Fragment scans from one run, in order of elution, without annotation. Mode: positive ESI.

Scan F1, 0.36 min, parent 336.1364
STRONG: m/z 103.039, 127.040, 139.040, 145.050, 157.051, 199.062, 301.093
MEDIUM: m/z 85.028, 99.043, 109.028, 111.044, 163.061, 265.072, 283.083

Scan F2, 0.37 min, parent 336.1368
STRONG: m/z 103.039, 127.040, 139.040, 145.051, 157.051, 199.062, 301.094
MEDIUM: m/z 85.028, 99.044, 109.029, 163.062, 265.072, 283.083, 319.104

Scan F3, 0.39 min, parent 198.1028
STRONG: m/z 85.029, 127.040, 145.051, 163.060
MEDIUM: m/z 180.089, 198.101
WEAK: m/z 73.028, 97.028, 99.045, 109.031, 115.038, 128.044, 146.056, 162.078

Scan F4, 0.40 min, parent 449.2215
STRONG: m/z 131.120
MEDIUM: m/z 114.092, 130.087
WEAK: m/z 132.123

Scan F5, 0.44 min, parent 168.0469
STRONG: m/z 72.098, 89.060, 93.066, 122.925, 135.064, 152.107
MEDIUM: m/z 84.911

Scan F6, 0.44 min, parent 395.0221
STRONG: m/z 178.953, 238.975
MEDIUM: m/z 176.974, 180.951, 220.964, 232.963, 240.975, 250.975, 292.985, 334.996, 393.153, 393.190
WEAK: m/z 134.961, 239.979

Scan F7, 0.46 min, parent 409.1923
STRONG: m/z 407.193
MEDIUM: m/z 89.059, 133.088, 177.113, 210.157, 211.135, 221.141, 407.276

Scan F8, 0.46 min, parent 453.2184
STRONG: m/z 451.196, 451.226
MEDIUM: m/z 89.061, 112.897, 133.088, 177.113, 416.996, 447.243
WEAK: m/z 131.121, 175.098, 284.142, 408.057

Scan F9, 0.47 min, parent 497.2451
STRONG: m/z 112.896, 133.086, 182.085, 495.251
MEDIUM: m/z 89.060, 169.124, 177.115, 299.201, 317.208, 335.222, 395.016, 432.969, 491.265, 495.175

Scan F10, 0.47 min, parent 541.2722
STRONG: m/z 539.258
MEDIUM: m/z 89.059, 112.897, 133.087, 177.112, 432.971, 506.904
WEAK: m/z 87.047, 103.037, 122.926, 124.084, 131.115, 163.064, 539.343

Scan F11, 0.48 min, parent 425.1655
STRONG: m/z 89.060, 133.086, 423.172, 423.188
MEDIUM: m/z 177.113, 199.130, 209.156, 221.138, 227.165, 423.235
WEAK: m/z 147.117, 243.156, 265.176, 406.254

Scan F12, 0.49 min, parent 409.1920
STRONG: m/z 407.184
MEDIUM: m/z 89.057, 133.087, 177.112, 211.135
WEAK: m/z 123.085, 147.066, 147.103, 209.155, 210.125, 210.158, 221.139, 229.140, 403.212

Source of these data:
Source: Euphorbia myrsinites
Mass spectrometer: Maxis II q-TOF
Preparation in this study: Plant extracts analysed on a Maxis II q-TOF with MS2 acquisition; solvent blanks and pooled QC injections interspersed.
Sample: material: stem
Data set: Various plant parts
Repository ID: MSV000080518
